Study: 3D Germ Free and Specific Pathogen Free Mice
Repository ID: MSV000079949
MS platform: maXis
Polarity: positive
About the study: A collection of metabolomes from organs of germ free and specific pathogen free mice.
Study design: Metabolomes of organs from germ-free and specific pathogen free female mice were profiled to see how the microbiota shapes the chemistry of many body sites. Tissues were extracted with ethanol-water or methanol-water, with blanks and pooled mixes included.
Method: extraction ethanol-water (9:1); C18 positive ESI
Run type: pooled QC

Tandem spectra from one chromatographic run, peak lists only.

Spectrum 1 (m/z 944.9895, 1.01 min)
strong (>30%): 298.2074 353.1224 392.9998 626.8851 653.2157 658.8264 668.6129 722.5389 800.7596 944.9763

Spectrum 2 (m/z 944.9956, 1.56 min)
strong (>30%): 125.0320 338.6571 587.7640 661.8864 680.8816 719.4380 738.6525 873.6917 942.8184 944.9930

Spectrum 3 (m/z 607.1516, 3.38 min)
strong (>30%): 301.0720
medium (5-30%): 279.0905 302.0768 303.0678 307.0865 308.0860 329.0642 399.0574
weak (<5%): 226.0274 300.2774

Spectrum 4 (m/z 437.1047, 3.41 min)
strong (>30%): 279.0908 335.0494 371.0656
medium (5-30%): 124.0877 156.0131 204.0461 280.0937 299.0684 317.0365 353.0548

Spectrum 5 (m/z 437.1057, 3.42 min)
strong (>30%): 279.0892 335.0470
medium (5-30%): 124.0868 156.0288 204.0437 280.0951 298.0550 353.0592 371.0669 389.0276

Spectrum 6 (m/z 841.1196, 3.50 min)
strong (>30%): 293.0130 301.0727
medium (5-30%): 294.0134 295.0098 302.0763 303.0686 597.0097
weak (<5%): 314.9961 571.1007 587.0217

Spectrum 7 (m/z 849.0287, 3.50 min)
strong (>30%): 271.0325 308.9861 309.9901 807.9960
medium (5-30%): 310.9870 311.9839 578.9990 597.0117 598.0198 610.2098

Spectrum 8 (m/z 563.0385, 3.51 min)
strong (>30%): 293.0135
medium (5-30%): 108.0436 156.0123 271.0308 273.0275 294.0150 308.9768 326.9888 345.0023 363.0095

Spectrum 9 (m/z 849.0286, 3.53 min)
strong (>30%): 271.0349 308.9886 597.0090
medium (5-30%): 156.0073 273.0277 293.0143 309.9852 578.9976 599.0152 808.0149

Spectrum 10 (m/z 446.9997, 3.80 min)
strong (>30%): 156.0100 285.0240 287.0172 322.9617 358.9893 360.9876 376.9986 379.0007
medium (5-30%): 108.0432 359.0304

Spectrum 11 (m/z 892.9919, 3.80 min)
strong (>30%): 156.0142 285.0225 287.0167 328.9884 608.9711 613.0024 624.9893 626.9863
medium (5-30%): 482.9857 606.9789

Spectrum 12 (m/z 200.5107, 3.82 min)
strong (>30%): 108.0467 185.9741
medium (5-30%): 94.0444 97.9925 107.0586 140.0211 143.0820 156.0097 186.0065 187.9663

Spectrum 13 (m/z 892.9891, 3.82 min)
strong (>30%): 285.0207 307.0011 624.9879 626.9878
medium (5-30%): 156.0082 286.0216 287.0165 478.4874 608.9822 625.9911

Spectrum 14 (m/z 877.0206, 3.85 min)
strong (>30%): 307.0034 308.9986
medium (5-30%): 308.0010 325.0096 611.0107 613.0062 629.0021
weak (<5%): 140.0241 309.0625 327.0135

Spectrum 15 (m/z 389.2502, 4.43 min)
strong (>30%): 333.0665 389.2500
medium (5-30%): 100.9904 149.0213 185.9389 197.0481 229.0730 268.9244 310.2029 349.0440

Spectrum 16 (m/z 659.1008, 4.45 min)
strong (>30%): 349.0356
medium (5-30%): 311.0774 312.0782 334.0636 335.0635 350.0382 351.0296 385.0450 541.0588 629.6208

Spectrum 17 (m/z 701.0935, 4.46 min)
strong (>30%): 333.0622 355.0454
medium (5-30%): 334.0623 356.0458 357.0388
weak (<5%): 90.9342 227.1067 354.9703 369.0506 406.0198

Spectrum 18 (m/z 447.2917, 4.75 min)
strong (>30%): 447.2915
medium (5-30%): 163.1452 173.1322 174.1328 234.1554 256.8933 313.1967 319.0672 389.2497 402.7580

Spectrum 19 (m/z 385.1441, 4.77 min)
strong (>30%): 198.1014 204.0426 214.0968
medium (5-30%): 131.0872 183.0258 186.0327 200.1151 215.1032 234.9409 262.0614

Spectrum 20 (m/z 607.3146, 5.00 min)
strong (>30%): 278.1884
medium (5-30%): 164.9171 233.1303 233.1557 234.1293 279.1936 288.1536 302.9221 364.0992 426.9839

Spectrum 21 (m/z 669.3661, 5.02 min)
strong (>30%): 278.1899
medium (5-30%): 99.0620 233.1327 279.1927 360.8897 495.1228
weak (<5%): 154.8344 179.0835 342.1155 491.2072

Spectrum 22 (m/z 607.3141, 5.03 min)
strong (>30%): 278.1903
medium (5-30%): 105.0680 117.0676 118.0739 128.1248 233.1300 234.1383 264.8973 279.1935 422.9389

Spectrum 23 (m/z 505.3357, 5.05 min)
strong (>30%): 505.3347
medium (5-30%): 191.0311 193.0255 304.8033 310.9259 328.6934 429.6905 464.2117 465.1244 487.0305

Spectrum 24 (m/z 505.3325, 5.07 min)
strong (>30%): 505.3341
medium (5-30%): 104.0598 188.9571 230.9754 251.1462 319.2198 326.1685 341.2410 377.2601 380.9176

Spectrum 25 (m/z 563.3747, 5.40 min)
strong (>30%): 563.3765
medium (5-30%): 120.0655 158.0965 243.9405 245.9627 275.0086 414.3532 419.1050 421.9421 423.0126

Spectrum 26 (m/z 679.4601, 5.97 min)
strong (>30%): 679.4586
medium (5-30%): 135.0034 205.0697 328.8813 333.0799 336.1195 431.2005 478.2838 549.0739 553.0496

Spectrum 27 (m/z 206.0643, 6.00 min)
strong (>30%): 81.0684 82.9839 83.0600 149.0690 184.1122
medium (5-30%): 141.0541 184.0546 185.1127 188.0839 196.1091

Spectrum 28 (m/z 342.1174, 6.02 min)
strong (>30%): 268.0971 342.1145
medium (5-30%): 212.1078 269.0985 270.1055 298.0722 314.0854 328.0999 333.1111 334.0956

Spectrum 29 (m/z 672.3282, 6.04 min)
strong (>30%): 268.0975 314.1389
medium (5-30%): 269.1004 286.1063 315.1415
weak (<5%): 270.1022 316.1432

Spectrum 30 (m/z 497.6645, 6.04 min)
strong (>30%): 268.0982 341.0979
medium (5-30%): 327.0858 340.0974 342.0982 343.0979 370.0739 386.0671
weak (<5%): 328.0868 371.0717
